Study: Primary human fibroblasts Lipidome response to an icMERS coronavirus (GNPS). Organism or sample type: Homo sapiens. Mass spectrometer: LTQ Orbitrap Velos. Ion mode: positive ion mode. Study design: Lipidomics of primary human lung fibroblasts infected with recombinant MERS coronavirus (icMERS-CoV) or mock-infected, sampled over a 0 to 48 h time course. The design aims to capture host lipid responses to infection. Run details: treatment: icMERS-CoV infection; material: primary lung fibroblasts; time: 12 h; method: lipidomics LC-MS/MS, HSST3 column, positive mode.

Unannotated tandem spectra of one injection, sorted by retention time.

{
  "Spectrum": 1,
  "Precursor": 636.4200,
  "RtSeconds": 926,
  "msms": [[235.1019, 18], [236.0503, 14], [277.1986, 14], [278.1842, 16], [279.1588, 22], [321.3399, 13], [506.3259, 26], [507.2836, 42], [618.4294, 14], [619.4680, 100]]
}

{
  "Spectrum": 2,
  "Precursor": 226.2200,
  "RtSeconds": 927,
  "msms": [[100.1340, 28], [111.1439, 10], [142.0655, 7], [150.1429, 36], [166.2160, 70], [181.1965, 8], [190.1195, 9], [198.2371, 9], [208.2144, 100], [209.1787, 88]]
}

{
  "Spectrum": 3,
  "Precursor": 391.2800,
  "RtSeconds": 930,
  "msms": [[113.1048, 32], [149.0043, 100], [166.9924, 20], [261.1226, 23], [279.1331, 99], [289.1501, 59], [306.1505, 17], [307.2096, 42], [373.3349, 64], [374.3691, 9]]
}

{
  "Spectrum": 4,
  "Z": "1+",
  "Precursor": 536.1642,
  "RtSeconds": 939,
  "msms": [[149.0450, 50], [167.0555, 16], [221.0845, 10], [223.0637, 10], [281.0514, 55], [299.0620, 100], [341.0181, 8], [344.9767, 21], [359.0289, 17], [415.0369, 46]]
}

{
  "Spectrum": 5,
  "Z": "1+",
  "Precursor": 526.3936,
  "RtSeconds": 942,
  "msms": [[227.1941, 13], [385.2934, 14], [508.4654, 7], [509.4214, 100]]
}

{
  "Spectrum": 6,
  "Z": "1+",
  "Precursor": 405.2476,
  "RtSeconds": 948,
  "msms": [[135.0666, 5], [219.1239, 4], [220.1082, 3], [274.1678, 2], [291.1945, 31], [303.1820, 100], [321.1923, 11], [375.2519, 63]]
}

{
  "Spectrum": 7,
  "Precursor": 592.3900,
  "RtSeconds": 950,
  "msms": [[103.0390, 100], [104.0423, 23], [105.0431, 12], [147.0651, 9], [165.0908, 13], [166.0942, 8], [277.2162, 14], [278.2195, 16], [279.2224, 12], [592.3967, 19]]
}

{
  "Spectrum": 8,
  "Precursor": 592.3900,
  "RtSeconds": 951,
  "msms": [[235.0903, 15], [236.0838, 14], [277.2209, 14], [278.1989, 16], [279.2490, 15], [323.3189, 13], [462.3159, 29], [463.2932, 66], [574.4210, 12], [575.4236, 100]]
}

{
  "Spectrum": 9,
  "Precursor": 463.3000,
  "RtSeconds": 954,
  "msms": [[370.8392, 35], [376.2278, 18], [403.3099, 11], [405.2274, 100], [406.2267, 7], [427.4002, 7], [444.7190, 7], [445.4208, 70], [446.1854, 82], [454.9084, 10]]
}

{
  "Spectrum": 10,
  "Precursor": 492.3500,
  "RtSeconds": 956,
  "msms": [[138.0493, 21], [303.1815, 35], [306.0983, 13], [361.1558, 29], [362.1593, 63], [363.2737, 24], [364.2759, 17], [375.2517, 28], [417.2184, 14], [418.2222, 100]]
}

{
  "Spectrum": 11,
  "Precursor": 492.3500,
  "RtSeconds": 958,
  "msms": [[364.4265, 8], [405.2861, 100], [417.2801, 4], [418.3510, 12], [436.3346, 12], [473.7045, 4], [474.3362, 75], [475.3787, 12], [483.7261, 10], [492.3502, 7]]
}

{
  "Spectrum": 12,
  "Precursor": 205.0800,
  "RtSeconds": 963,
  "msms": [[121.1401, 8], [134.9854, 100], [137.1563, 5], [145.1077, 12], [147.0844, 11], [159.0982, 11], [161.1693, 9], [163.2128, 36], [187.0752, 68], [188.2276, 7]]
}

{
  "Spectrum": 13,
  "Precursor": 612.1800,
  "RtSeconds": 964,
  "msms": [[149.0450, 32], [221.0843, 33], [239.0949, 21], [285.0099, 43], [286.0098, 18], [287.0066, 33], [299.0621, 22], [355.0700, 61], [356.0704, 39], [357.0676, 100]]
}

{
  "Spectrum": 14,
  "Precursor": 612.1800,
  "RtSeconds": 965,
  "msms": [[221.1695, 5], [355.1324, 53], [356.1232, 37], [357.1132, 100], [357.7276, 6], [371.2092, 4], [373.2272, 8], [579.3247, 7], [594.5970, 7], [595.4423, 10]]
}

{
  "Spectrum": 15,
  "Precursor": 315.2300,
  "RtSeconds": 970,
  "msms": [[193.1475, 13], [195.1695, 14], [231.1537, 28], [245.2110, 42], [255.0542, 25], [259.2310, 18], [269.1436, 27], [287.1329, 18], [297.2271, 100], [298.2914, 23]]
}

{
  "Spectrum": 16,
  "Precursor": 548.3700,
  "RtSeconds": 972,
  "msms": [[103.0391, 100], [104.0425, 23], [105.0433, 12], [120.9663, 17], [121.0649, 12], [164.0083, 15], [165.0909, 14], [385.2743, 22], [407.2564, 19], [505.2308, 14]]
}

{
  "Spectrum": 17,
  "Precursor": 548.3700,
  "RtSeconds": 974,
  "msms": [[235.1122, 17], [236.1074, 15], [278.2043, 16], [279.1829, 15], [417.2691, 21], [418.2671, 84], [419.2457, 89], [505.2802, 52], [530.3371, 37], [531.4074, 100]]
}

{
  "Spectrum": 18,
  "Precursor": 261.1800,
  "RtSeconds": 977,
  "msms": [[135.1507, 21], [139.1311, 11], [149.1677, 41], [163.1851, 40], [177.1237, 100], [191.1300, 15], [201.1734, 11], [203.2081, 11], [233.2419, 10], [243.1994, 61]]
}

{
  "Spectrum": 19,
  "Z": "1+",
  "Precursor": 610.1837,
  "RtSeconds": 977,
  "msms": [[149.0449, 15], [221.0842, 25], [239.0947, 15], [281.0512, 12], [285.0097, 27], [299.0617, 23], [355.0700, 100], [400.9850, 10], [415.0366, 10], [418.9953, 8]]
}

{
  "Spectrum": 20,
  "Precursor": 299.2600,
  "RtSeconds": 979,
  "msms": [[135.1518, 17], [199.2085, 6], [239.2236, 11], [243.1773, 8], [253.2327, 10], [263.2738, 18], [264.2794, 38], [281.3197, 100], [282.3070, 85], [283.0491, 7]]
}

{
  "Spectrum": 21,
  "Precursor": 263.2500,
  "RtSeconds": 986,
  "msms": [[121.1497, 4], [123.1273, 4], [132.1485, 89], [149.1865, 6], [163.1819, 6], [175.2194, 7], [179.1273, 5], [189.1721, 5], [207.2028, 5], [245.2574, 100]]
}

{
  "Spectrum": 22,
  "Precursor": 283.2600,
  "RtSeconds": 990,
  "msms": [[99.0944, 6], [123.1148, 8], [141.1345, 6], [151.1140, 6], [177.1329, 6], [227.1927, 14], [247.2741, 40], [251.2611, 11], [265.2697, 100], [266.1290, 6]]
}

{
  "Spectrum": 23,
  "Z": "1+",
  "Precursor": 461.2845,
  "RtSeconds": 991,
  "msms": [[135.0803, 100], [140.1432, 50], [149.0586, 19], [255.1200, 19], [290.0356, 18], [329.1620, 22], [348.2911, 22], [387.1728, 70], [405.1801, 18], [446.2559, 40]]
}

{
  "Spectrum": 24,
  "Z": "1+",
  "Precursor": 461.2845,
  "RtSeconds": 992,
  "msms": [[339.0748, 15], [348.4266, 21], [387.2260, 14], [401.3293, 14], [403.2331, 23], [405.1784, 38], [425.3821, 11], [429.2420, 12], [443.2889, 100], [444.2674, 22]]
}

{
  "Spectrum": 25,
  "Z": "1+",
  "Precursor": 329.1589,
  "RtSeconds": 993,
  "msms": [[187.1251, 98], [251.0333, 31], [253.0228, 46], [255.2676, 13], [268.2742, 39], [269.1572, 100], [271.2964, 14], [273.1038, 77], [311.2607, 70], [312.3172, 15]]
}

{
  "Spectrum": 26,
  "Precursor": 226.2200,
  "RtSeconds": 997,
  "msms": [[155.1446, 10], [166.1020, 88], [168.0993, 43], [170.2212, 13], [180.1478, 13], [184.2237, 18], [194.2333, 8], [208.2259, 100], [209.1590, 56], [210.0640, 15]]
}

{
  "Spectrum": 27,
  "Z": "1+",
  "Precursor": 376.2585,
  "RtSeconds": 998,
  "msms": [[293.2079, 29], [302.1984, 14], [316.1186, 8], [318.3305, 7], [320.2222, 8], [330.3451, 8], [340.3119, 10], [341.1933, 18], [358.2592, 100], [359.2212, 63]]
}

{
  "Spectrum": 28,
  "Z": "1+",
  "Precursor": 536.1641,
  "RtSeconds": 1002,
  "msms": [[149.0450, 49], [167.0555, 16], [221.0842, 9], [223.0635, 10], [281.0513, 55], [299.0619, 100], [341.0178, 7], [344.9764, 21], [359.0287, 15], [415.0367, 43]]
}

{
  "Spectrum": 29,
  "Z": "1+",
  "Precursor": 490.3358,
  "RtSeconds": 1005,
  "msms": [[105.0700, 78], [106.0733, 30], [119.0491, 6], [140.1070, 33], [141.1101, 10], [223.1301, 23], [335.2557, 20], [336.2586, 11], [377.2537, 78], [378.2570, 100]]
}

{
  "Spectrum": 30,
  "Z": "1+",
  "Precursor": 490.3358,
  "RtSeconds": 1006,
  "msms": [[294.1573, 10], [335.3220, 18], [370.3813, 12], [377.2767, 92], [378.2823, 100], [383.2849, 8], [384.2073, 14], [429.3571, 9], [472.4081, 22], [473.3454, 33]]
}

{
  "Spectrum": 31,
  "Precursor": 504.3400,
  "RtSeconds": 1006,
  "msms": [[103.0391, 100], [104.0424, 27], [105.0431, 15], [121.0647, 13], [165.0911, 14], [166.0945, 9], [279.2228, 9], [375.1909, 11], [445.2323, 9], [504.3373, 8]]
}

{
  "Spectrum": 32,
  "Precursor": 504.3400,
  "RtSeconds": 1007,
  "msms": [[210.1242, 4], [236.1180, 4], [361.3323, 4], [363.3219, 14], [373.1487, 17], [374.2436, 59], [375.2246, 76], [445.3102, 6], [486.3585, 22], [487.3928, 100]]
}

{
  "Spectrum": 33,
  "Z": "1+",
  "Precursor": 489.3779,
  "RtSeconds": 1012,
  "msms": [[105.0700, 80], [119.0493, 9], [140.1070, 6], [223.1300, 3], [335.2557, 5], [377.2538, 41], [474.3562, 2], [489.3788, 100]]
}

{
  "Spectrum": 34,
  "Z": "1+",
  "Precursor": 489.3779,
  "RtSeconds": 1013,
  "msms": [[105.0365, 9], [229.0608, 9], [265.1345, 9], [293.0938, 27], [335.3108, 8], [369.2072, 20], [377.2841, 100], [383.1873, 31], [471.3507, 20], [472.3808, 14]]
}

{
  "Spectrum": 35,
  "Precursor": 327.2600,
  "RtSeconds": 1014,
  "msms": [[98.9843, 13], [114.0915, 6], [137.1074, 10], [151.1231, 11], [154.1226, 12], [155.1179, 10], [169.1336, 100], [174.9926, 6], [214.1799, 15], [285.2985, 9]]
}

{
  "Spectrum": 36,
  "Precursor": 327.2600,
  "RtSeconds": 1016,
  "msms": [[70.0747, 6], [151.1277, 4], [169.1250, 100], [169.9086, 5], [205.2272, 4], [214.2096, 12], [251.0017, 11], [267.3031, 5], [285.2766, 4], [309.3372, 17]]
}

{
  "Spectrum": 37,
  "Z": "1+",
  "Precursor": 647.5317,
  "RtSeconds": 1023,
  "msms": [[396.3687, 5], [508.4580, 63], [526.6060, 11], [534.6154, 3], [535.4869, 100], [536.6036, 4], [547.3941, 5], [562.4304, 4], [600.6635, 34], [629.6489, 16]]
}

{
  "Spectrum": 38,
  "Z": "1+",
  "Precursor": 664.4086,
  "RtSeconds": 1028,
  "msms": [[156.9576, 32], [229.0828, 4], [271.0045, 29], [551.6280, 6], [552.4780, 4], [573.3581, 3], [608.4633, 8], [613.7247, 3], [615.3243, 100], [647.4442, 8]]
}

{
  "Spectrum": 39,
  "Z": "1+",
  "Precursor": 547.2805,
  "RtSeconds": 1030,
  "msms": [[103.0390, 81], [121.0647, 21], [133.0859, 30], [165.0910, 25], [167.9796, 21], [349.2586, 47], [435.3192, 19], [461.3832, 100], [485.2045, 17], [486.2073, 61]]
}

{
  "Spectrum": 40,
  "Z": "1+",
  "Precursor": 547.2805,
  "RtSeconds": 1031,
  "msms": [[349.3041, 8], [417.2298, 8], [418.3851, 5], [435.4330, 19], [461.4953, 43], [485.2896, 3], [486.2615, 16], [487.3481, 4], [529.4894, 43], [530.4807, 100]]
}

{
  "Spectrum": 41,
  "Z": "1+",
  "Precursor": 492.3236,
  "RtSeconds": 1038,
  "msms": [[99.0436, 3], [165.0868, 2], [363.2693, 4], [379.2692, 47], [380.2731, 100]]
}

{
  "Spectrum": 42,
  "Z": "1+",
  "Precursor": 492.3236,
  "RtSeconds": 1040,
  "msms": [[379.3151, 29], [380.3277, 33], [405.3811, 2], [432.3082, 3], [434.4398, 3], [474.3591, 16], [475.3545, 100], [483.9569, 3]]
}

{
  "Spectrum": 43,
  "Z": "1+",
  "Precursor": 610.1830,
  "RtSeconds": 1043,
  "msms": [[149.0449, 16], [221.0842, 24], [239.0947, 16], [281.0512, 12], [285.0096, 29], [299.0618, 21], [355.0699, 100], [400.9845, 11], [415.0366, 10], [418.9954, 7]]
}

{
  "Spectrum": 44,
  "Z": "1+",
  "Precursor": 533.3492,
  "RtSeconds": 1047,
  "msms": [[436.8304, 13], [457.4975, 11], [459.3273, 12], [475.3463, 34], [477.3058, 26], [501.3582, 12], [515.3898, 100], [516.4566, 51], [524.8765, 22], [533.3536, 73]]
}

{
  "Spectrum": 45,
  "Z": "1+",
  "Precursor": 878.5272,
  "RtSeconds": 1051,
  "msms": [[271.0977, 73], [385.2351, 14], [457.4335, 11], [499.3658, 8], [613.4590, 9], [693.5906, 8], [791.5767, 14], [842.1272, 12], [843.4734, 100], [861.6398, 27]]
}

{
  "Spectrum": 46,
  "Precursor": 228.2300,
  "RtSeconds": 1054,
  "msms": [[142.1108, 11], [166.1093, 12], [170.1564, 16], [175.1525, 13], [182.0931, 17], [192.1816, 25], [193.1423, 16], [200.1882, 9], [210.1798, 100], [211.2151, 45]]
}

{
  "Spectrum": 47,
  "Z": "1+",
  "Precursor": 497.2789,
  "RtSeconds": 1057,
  "msms": [[437.4401, 4], [439.4749, 2], [441.3027, 100], [442.3575, 11], [479.3054, 17], [480.5211, 13]]
}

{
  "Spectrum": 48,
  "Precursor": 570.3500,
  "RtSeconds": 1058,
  "msms": [[184.0394, 20], [255.2309, 4], [552.4294, 100], [553.4776, 24], [562.1295, 13]]
}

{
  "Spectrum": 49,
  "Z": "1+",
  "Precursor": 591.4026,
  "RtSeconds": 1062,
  "msms": [[532.4142, 4], [533.3903, 100], [534.2627, 2], [573.4542, 13], [574.4541, 43]]
}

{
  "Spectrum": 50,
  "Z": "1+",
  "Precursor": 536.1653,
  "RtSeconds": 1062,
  "msms": [[149.0451, 46], [167.0556, 16], [221.0844, 10], [223.0637, 10], [281.0515, 54], [299.0621, 100], [341.0182, 7], [344.9767, 22], [359.0290, 16], [415.0370, 44]]
}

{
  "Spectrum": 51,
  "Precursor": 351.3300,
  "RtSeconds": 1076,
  "msms": [[109.1270, 10], [123.1382, 5], [149.0905, 3], [151.1750, 14], [191.2054, 11], [229.1703, 5], [305.3317, 4], [315.3193, 18], [333.3653, 100], [334.3614, 3]]
}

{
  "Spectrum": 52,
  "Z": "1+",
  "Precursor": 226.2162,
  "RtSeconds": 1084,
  "msms": [[86.1121, 27], [100.1016, 31], [150.1716, 20], [166.1207, 53], [167.1748, 100], [184.1803, 7], [191.2358, 4], [198.0950, 5], [208.2178, 78], [209.1848, 9]]
}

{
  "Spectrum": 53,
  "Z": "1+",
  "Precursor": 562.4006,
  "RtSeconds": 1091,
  "msms": [[450.4554, 21], [475.3379, 10], [502.4610, 12], [503.3857, 12], [504.3430, 17], [526.2724, 8], [527.4758, 11], [544.2841, 49], [545.4310, 100], [553.5801, 52]]
}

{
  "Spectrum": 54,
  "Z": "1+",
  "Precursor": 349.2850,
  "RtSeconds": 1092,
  "msms": [[123.1118, 12], [149.1170, 9], [165.1560, 10], [191.2348, 8], [247.1971, 8], [285.2878, 10], [303.2311, 13], [313.3322, 10], [317.2924, 17], [331.2984, 100]]
}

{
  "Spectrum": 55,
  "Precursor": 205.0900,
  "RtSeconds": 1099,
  "msms": [[82.9973, 13], [109.1070, 26], [121.1222, 16], [123.1364, 10], [135.1066, 100], [149.1217, 54], [159.1461, 15], [163.0854, 21], [177.1339, 25], [187.2250, 59]]
}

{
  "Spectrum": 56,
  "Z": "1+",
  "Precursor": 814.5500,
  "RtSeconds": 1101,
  "msms": [[255.2580, 33], [629.6593, 40], [703.4712, 3], [716.7206, 2], [727.6837, 3], [797.5629, 100]]
}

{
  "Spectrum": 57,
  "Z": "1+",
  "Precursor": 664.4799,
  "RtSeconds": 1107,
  "msms": [[552.5159, 25], [604.4670, 11], [605.7014, 13], [606.4883, 100], [607.5642, 19], [608.4152, 76], [629.5240, 11], [646.6461, 35], [647.5179, 51], [653.5798, 9]]
}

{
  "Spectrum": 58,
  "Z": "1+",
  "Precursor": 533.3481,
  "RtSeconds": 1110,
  "msms": [[343.1437, 19], [436.9039, 30], [457.3487, 25], [473.3815, 17], [477.2670, 43], [487.5471, 18], [498.5151, 17], [501.8307, 25], [515.4861, 100], [516.4970, 38]]
}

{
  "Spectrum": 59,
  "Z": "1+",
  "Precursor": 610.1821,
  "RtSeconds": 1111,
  "msms": [[149.0449, 15], [221.0842, 22], [239.0947, 16], [281.0512, 12], [285.0097, 28], [299.0618, 21], [355.0699, 100], [400.9846, 10], [415.0364, 10], [418.9954, 7]]
}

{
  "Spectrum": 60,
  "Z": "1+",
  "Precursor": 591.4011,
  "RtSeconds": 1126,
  "msms": [[479.5516, 3], [489.4528, 3], [503.4037, 2], [515.3528, 2], [531.5109, 5], [533.3889, 100], [555.4266, 3], [559.4067, 3], [573.4727, 15], [574.4944, 32]]
}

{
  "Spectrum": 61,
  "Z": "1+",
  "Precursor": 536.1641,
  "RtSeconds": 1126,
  "msms": [[149.0449, 48], [167.0555, 15], [221.0842, 10], [223.0635, 10], [281.0512, 52], [299.0619, 100], [341.0179, 8], [344.9765, 20], [359.0289, 16], [415.0367, 45]]
}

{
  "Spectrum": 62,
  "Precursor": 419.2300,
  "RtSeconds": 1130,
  "msms": [[275.2383, 6], [293.2386, 5], [331.3865, 2], [359.3847, 4], [361.3626, 3], [363.2481, 100], [373.3801, 3], [383.3722, 3], [401.3760, 30], [402.3862, 4]]
}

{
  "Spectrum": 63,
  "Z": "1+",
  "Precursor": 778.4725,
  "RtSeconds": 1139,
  "msms": [[156.9408, 66], [229.1535, 17], [271.0561, 100], [385.2754, 18], [499.4100, 9], [593.6833, 7], [687.5101, 12], [729.4390, 86], [760.5383, 11], [761.7202, 12]]
}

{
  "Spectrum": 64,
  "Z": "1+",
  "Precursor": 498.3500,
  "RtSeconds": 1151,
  "msms": [[104.1071, 47], [105.1104, 16], [184.0733, 100], [185.0769, 40], [186.0776, 31], [315.2796, 2], [441.2120, 3], [442.2204, 10], [480.3364, 10]]
}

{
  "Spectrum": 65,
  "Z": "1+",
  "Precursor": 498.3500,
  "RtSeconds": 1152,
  "msms": [[104.1161, 5], [105.0822, 2], [184.0386, 19], [185.0461, 8], [186.0332, 5], [442.2588, 3], [478.3891, 4], [479.4144, 22], [480.3906, 100], [481.3935, 4]]
}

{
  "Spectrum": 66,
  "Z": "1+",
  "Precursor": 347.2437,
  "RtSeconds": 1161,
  "msms": [[137.1340, 3], [189.2040, 3], [193.1329, 2], [207.2071, 3], [216.9787, 2], [235.1433, 22], [291.1924, 100], [311.3502, 4], [329.2979, 36], [330.3626, 6]]
}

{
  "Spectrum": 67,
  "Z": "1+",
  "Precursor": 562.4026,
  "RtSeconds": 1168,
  "msms": [[475.3102, 28], [486.5059, 21], [503.3292, 82], [504.5685, 19], [527.4038, 30], [530.5831, 32], [544.6364, 100], [545.4652, 75], [550.6436, 48], [553.3573, 34]]
}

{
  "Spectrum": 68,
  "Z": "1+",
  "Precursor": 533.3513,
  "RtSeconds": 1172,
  "msms": [[414.9566, 11], [445.4295, 12], [459.2854, 20], [473.4672, 11], [475.4203, 14], [477.3395, 39], [501.3806, 13], [515.3965, 100], [516.3292, 28], [524.7540, 29]]
}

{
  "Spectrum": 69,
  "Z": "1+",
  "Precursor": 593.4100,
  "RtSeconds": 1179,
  "msms": [[481.4308, 5], [499.7354, 6], [519.4881, 9], [533.4681, 14], [534.3876, 25], [535.4800, 100], [575.4962, 30], [576.4393, 34], [584.6899, 8], [593.4167, 30]]
}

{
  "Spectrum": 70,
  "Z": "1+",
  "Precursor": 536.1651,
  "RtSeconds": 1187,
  "msms": [[149.0449, 49], [167.0554, 15], [221.0842, 10], [223.0634, 10], [281.0512, 56], [299.0618, 100], [341.0179, 7], [344.9763, 21], [359.0287, 16], [415.0365, 44]]
}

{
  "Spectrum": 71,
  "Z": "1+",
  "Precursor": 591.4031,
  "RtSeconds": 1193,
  "msms": [[451.4987, 9], [479.5167, 14], [531.2793, 22], [532.4681, 9], [533.4402, 84], [559.4447, 10], [573.4813, 54], [574.4678, 100], [580.1300, 33], [582.4245, 11]]
}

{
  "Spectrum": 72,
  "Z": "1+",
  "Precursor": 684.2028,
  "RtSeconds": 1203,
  "msms": [[149.0449, 29], [221.0843, 31], [225.0428, 31], [239.0947, 22], [285.0097, 22], [299.0618, 17], [341.0180, 47], [355.0700, 51], [359.0287, 100], [429.0886, 26]]
}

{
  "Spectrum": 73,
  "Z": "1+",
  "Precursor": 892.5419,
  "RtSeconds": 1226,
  "msms": [[229.1271, 19], [271.0190, 100], [385.2028, 15], [457.4208, 14], [544.4440, 13], [613.4355, 8], [679.4832, 44], [801.7147, 8], [843.4365, 26], [875.7081, 10]]
}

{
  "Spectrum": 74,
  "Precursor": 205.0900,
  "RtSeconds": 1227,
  "msms": [[121.1458, 18], [123.1268, 27], [134.9894, 100], [145.0786, 23], [147.0717, 25], [149.1180, 39], [163.2090, 79], [177.1363, 50], [187.0557, 88], [187.8065, 18]]
}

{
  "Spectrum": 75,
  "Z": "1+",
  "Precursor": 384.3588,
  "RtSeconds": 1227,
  "msms": [[109.1021, 7], [116.0530, 100], [148.0236, 5], [149.0597, 14], [165.0905, 5], [205.1238, 5], [236.9359, 5], [338.3311, 5], [348.2880, 6], [366.3365, 21]]
}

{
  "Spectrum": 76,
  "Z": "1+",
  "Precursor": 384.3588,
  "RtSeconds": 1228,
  "msms": [[115.9781, 13], [227.1532, 8], [324.2608, 9], [326.2036, 9], [329.2761, 8], [339.3441, 9], [348.4076, 7], [349.3501, 11], [366.4149, 100], [367.3621, 45]]
}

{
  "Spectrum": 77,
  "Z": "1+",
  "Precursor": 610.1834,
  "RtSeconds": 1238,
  "msms": [[149.0448, 15], [221.0840, 24], [239.0946, 17], [281.0510, 11], [285.0095, 29], [299.0616, 21], [355.0697, 100], [400.9846, 10], [415.0364, 10], [418.9951, 7]]
}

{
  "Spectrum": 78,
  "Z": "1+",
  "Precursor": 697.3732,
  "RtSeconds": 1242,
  "msms": [[103.0390, 32], [133.0853, 6], [255.2314, 79], [256.2348, 42], [269.2463, 10], [369.1826, 36], [433.1566, 12], [583.2571, 15], [611.3250, 53], [639.3202, 100]]
}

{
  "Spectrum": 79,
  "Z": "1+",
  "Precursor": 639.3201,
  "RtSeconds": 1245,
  "msms": [[369.2288, 12], [433.2781, 4], [583.3482, 28], [611.4164, 100], [612.0674, 6], [621.3934, 7]]
}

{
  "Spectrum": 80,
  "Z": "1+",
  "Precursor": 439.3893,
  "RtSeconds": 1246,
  "msms": [[317.2892, 7], [351.3574, 21], [365.4225, 9], [379.2221, 25], [383.3083, 29], [395.1412, 10], [403.4790, 12], [407.3056, 8], [421.3683, 100], [422.4589, 42]]
}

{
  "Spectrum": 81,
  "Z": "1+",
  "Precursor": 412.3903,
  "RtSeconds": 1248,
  "msms": [[269.1286, 9], [304.9036, 9], [352.3532, 14], [366.4402, 6], [367.3683, 6], [370.0798, 8], [376.3579, 10], [377.3760, 7], [394.3123, 71], [395.3077, 100]]
}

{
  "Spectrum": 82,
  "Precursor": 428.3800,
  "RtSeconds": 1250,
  "msms": [[209.0534, 11], [269.1904, 10], [270.2887, 17], [316.2974, 17], [318.9727, 100], [341.0617, 63], [383.3892, 6], [392.3756, 7], [410.3361, 22], [411.4095, 29]]
}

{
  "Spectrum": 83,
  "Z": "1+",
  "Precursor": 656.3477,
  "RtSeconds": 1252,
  "msms": [[544.4017, 13], [581.3297, 32], [595.2604, 18], [596.4745, 14], [597.4766, 13], [598.5234, 16], [600.3823, 25], [611.5687, 17], [638.5174, 81], [639.4760, 100]]
}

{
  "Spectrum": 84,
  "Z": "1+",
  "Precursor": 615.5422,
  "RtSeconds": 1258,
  "msms": [[364.3900, 3], [460.4648, 6], [475.5099, 3], [476.4796, 34], [477.4579, 3], [502.5091, 13], [503.5121, 100], [504.4896, 10], [597.4619, 3], [598.4545, 4]]
}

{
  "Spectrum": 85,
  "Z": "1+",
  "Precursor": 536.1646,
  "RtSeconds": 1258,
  "msms": [[149.0449, 49], [167.0555, 17], [221.0842, 9], [223.0636, 10], [281.0513, 57], [299.0619, 100], [341.0178, 8], [344.9765, 22], [359.0287, 17], [415.0366, 44]]
}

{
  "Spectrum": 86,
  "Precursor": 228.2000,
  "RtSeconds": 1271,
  "msms": [[155.1782, 3], [169.0742, 3], [170.0889, 3], [175.1422, 38], [182.1642, 4], [192.0831, 2], [193.1750, 94], [210.1926, 22], [211.1685, 100], [211.9259, 8]]
}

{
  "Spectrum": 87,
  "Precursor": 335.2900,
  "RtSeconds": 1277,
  "msms": [[95.1142, 6], [123.1513, 11], [137.0909, 9], [151.1445, 7], [195.1827, 6], [209.1336, 7], [223.2065, 6], [279.3132, 7], [299.3133, 19], [317.2974, 100]]
}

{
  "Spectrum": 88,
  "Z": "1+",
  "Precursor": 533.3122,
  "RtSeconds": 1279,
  "msms": [[104.1072, 10], [116.1071, 100], [123.1168, 15], [136.0520, 6], [198.1847, 5], [227.2122, 5], [470.3343, 12], [473.2604, 5], [474.2683, 19], [497.3603, 13]]
}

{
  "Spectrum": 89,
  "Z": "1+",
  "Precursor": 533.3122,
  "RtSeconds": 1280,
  "msms": [[324.3889, 11], [473.4738, 15], [474.4708, 12], [475.3976, 14], [477.4869, 11], [487.7769, 8], [497.4022, 100], [515.4443, 47], [516.5020, 15], [525.1295, 14]]
}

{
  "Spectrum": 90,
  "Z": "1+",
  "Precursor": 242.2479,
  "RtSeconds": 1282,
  "msms": [[97.9455, 9], [140.1858, 8], [143.1666, 17], [144.0094, 22], [166.0728, 32], [184.2100, 22], [189.0462, 19], [198.1469, 16], [207.2531, 12], [224.2643, 100]]
}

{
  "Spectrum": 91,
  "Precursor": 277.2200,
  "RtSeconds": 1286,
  "msms": [[111.1349, 11], [135.0844, 15], [137.1268, 10], [146.1759, 9], [149.1405, 11], [161.0961, 8], [165.1051, 24], [193.1401, 8], [203.1684, 100], [259.2453, 76]]
}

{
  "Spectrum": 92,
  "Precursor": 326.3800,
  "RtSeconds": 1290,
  "msms": [[298.3109, 42], [326.3783, 100]]
}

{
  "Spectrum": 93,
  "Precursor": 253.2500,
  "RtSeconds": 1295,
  "msms": [[109.0661, 9], [123.1373, 8], [151.1170, 12], [179.1827, 8], [193.2013, 8], [197.0526, 14], [207.2150, 9], [211.2596, 7], [217.1534, 13], [235.1804, 100]]
}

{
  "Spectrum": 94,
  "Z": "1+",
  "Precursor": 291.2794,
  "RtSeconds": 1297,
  "msms": [[123.0573, 9], [151.0732, 18], [165.1417, 10], [179.1574, 12], [207.1177, 12], [221.1978, 16], [233.2045, 9], [245.2194, 9], [273.2184, 100], [274.1656, 24]]
}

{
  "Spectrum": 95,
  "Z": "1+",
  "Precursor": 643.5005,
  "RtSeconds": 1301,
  "msms": [[309.2788, 5], [377.2537, 5], [378.2607, 2], [445.3161, 24], [475.3136, 4], [489.3786, 9], [501.3796, 2], [531.3760, 46], [557.4409, 12], [643.5012, 100]]
}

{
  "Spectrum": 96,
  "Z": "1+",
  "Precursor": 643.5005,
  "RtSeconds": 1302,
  "msms": [[309.2957, 5], [378.2932, 5], [445.3780, 12], [489.4586, 5], [501.4095, 4], [531.4271, 100], [532.1186, 4], [557.5116, 15], [634.8222, 4], [643.5019, 7]]
}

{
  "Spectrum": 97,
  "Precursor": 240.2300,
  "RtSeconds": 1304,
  "msms": [[86.1180, 7], [100.1112, 30], [141.1063, 8], [166.1760, 6], [179.9803, 13], [181.1626, 100], [182.2281, 5], [194.1597, 5], [222.1276, 29], [223.1963, 21]]
}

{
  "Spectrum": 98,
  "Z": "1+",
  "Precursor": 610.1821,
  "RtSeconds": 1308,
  "msms": [[149.0450, 15], [221.0844, 26], [239.0950, 17], [281.0512, 11], [285.0099, 29], [299.0620, 22], [355.0703, 100], [400.9849, 10], [415.0367, 10], [418.9958, 8]]
}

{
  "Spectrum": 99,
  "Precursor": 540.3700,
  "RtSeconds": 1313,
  "msms": [[283.2509, 21], [284.2270, 6], [479.4391, 3], [480.3705, 2], [482.3191, 4], [505.1645, 4], [507.2126, 7], [522.3504, 11], [523.2669, 35], [531.9923, 100]]
}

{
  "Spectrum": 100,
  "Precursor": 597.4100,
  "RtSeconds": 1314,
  "msms": [[309.2873, 46], [310.2344, 6], [447.9303, 2], [579.5962, 4], [580.4856, 2], [589.0525, 100]]
}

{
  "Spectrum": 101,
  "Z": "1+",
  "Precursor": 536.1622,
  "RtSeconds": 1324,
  "msms": [[149.0449, 50], [167.0555, 16], [184.0733, 10], [221.0844, 10], [223.0636, 10], [281.0513, 54], [299.0619, 100], [344.9765, 21], [359.0287, 16], [415.0367, 42]]
}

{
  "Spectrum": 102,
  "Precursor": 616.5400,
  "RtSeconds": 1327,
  "msms": [[461.4600, 7], [462.4529, 3], [475.4364, 5], [476.4722, 25], [477.4476, 18], [502.5051, 25], [503.4848, 100], [504.4682, 65], [598.6386, 9], [599.5923, 6]]
}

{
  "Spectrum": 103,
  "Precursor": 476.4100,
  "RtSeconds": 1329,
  "msms": [[321.3836, 10], [363.4367, 11], [364.3204, 100], [365.3260, 15], [416.3772, 8], [420.2753, 20], [433.3241, 15], [458.4173, 32], [459.2928, 55], [467.7793, 25]]
}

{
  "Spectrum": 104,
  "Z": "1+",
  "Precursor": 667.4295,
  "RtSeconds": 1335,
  "msms": [[311.3408, 13], [537.5654, 15], [552.6808, 13], [579.5172, 16], [607.4709, 20], [609.5131, 75], [632.5770, 26], [635.5367, 15], [649.4328, 100], [650.3383, 34]]
}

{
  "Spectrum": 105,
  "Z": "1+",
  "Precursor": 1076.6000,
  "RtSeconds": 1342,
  "msms": [[283.3310, 39], [593.4374, 24], [791.4861, 14], [874.3484, 14], [877.4663, 37], [891.6327, 16], [944.8286, 15], [991.5287, 18], [1059.0328, 55], [1059.7559, 100]]
}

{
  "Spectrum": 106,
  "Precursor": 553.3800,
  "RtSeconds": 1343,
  "msms": [[99.0443, 5], [111.0443, 3], [131.0703, 3], [133.0861, 23], [155.0706, 5], [177.1123, 6], [227.2004, 2], [265.2527, 4], [309.2793, 100]]
}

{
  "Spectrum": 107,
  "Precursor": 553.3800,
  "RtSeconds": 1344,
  "msms": [[309.3203, 25], [310.2952, 4], [535.4454, 3], [536.5340, 2], [545.0483, 100], [545.9980, 2]]
}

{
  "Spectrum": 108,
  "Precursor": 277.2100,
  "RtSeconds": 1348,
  "msms": [[111.1170, 22], [135.0806, 25], [137.1326, 7], [147.0805, 12], [149.0962, 12], [151.0755, 25], [163.1117, 14], [165.0911, 35], [175.1118, 100], [259.2058, 5]]
}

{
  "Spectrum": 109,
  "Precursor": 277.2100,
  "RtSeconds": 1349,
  "msms": [[111.0973, 10], [135.0518, 7], [137.0854, 4], [146.1030, 8], [149.0974, 9], [151.0211, 8], [163.1113, 18], [175.0959, 100], [203.1061, 5], [259.2185, 28]]
}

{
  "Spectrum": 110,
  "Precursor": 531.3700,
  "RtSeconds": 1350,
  "msms": [[309.2771, 20], [513.4662, 3], [514.3697, 3], [522.9188, 100]]
}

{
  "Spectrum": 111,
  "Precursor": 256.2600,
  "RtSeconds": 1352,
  "msms": [[109.1428, 5], [168.2117, 8], [171.0540, 4], [196.1302, 29], [214.1192, 16], [220.1865, 21], [221.1715, 6], [224.1531, 5], [238.1662, 100], [239.1548, 47]]
}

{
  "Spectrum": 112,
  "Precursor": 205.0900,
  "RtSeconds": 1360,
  "msms": [[109.1504, 9], [123.0948, 10], [135.1786, 100], [143.1703, 7], [145.1845, 24], [149.1719, 62], [149.9140, 11], [161.2044, 6], [173.0641, 8], [187.2270, 58]]
}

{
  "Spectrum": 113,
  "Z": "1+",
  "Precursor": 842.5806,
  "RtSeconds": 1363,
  "msms": [[283.2334, 34], [543.3756, 3], [825.0691, 11], [825.6769, 100]]
}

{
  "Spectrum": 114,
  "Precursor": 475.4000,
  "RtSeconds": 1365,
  "msms": [[209.1569, 4], [321.3347, 27], [363.3240, 100], [364.2961, 4], [403.4421, 9], [419.3145, 8], [457.4324, 7], [460.4229, 20]]
}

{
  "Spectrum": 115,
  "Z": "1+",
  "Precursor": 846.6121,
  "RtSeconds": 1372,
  "msms": [[283.2800, 47], [283.9072, 4], [327.2863, 2], [415.3630, 6], [547.4404, 4], [661.7474, 11], [785.7126, 2], [829.6489, 100], [830.3429, 4]]
}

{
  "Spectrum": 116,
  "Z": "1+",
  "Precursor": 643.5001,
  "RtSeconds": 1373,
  "msms": [[378.3124, 19], [445.3716, 13], [475.3838, 19], [490.4573, 38], [531.4445, 100], [557.5324, 95], [587.5062, 21], [613.5630, 31], [625.5405, 7], [643.5090, 7]]
}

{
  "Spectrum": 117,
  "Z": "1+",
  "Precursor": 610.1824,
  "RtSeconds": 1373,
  "msms": [[149.0450, 44], [221.0844, 52], [239.0949, 36], [281.0513, 27], [285.0099, 99], [292.2022, 58], [299.0620, 49], [355.0703, 100], [376.2599, 37], [400.9850, 26]]
}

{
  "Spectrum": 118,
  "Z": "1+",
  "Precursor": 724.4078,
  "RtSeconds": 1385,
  "msms": [[364.3159, 22], [637.3873, 38], [664.5240, 21], [665.6287, 20], [666.5990, 20], [689.5431, 29], [690.6605, 28], [692.6132, 19], [706.6036, 100], [707.6528, 51]]
}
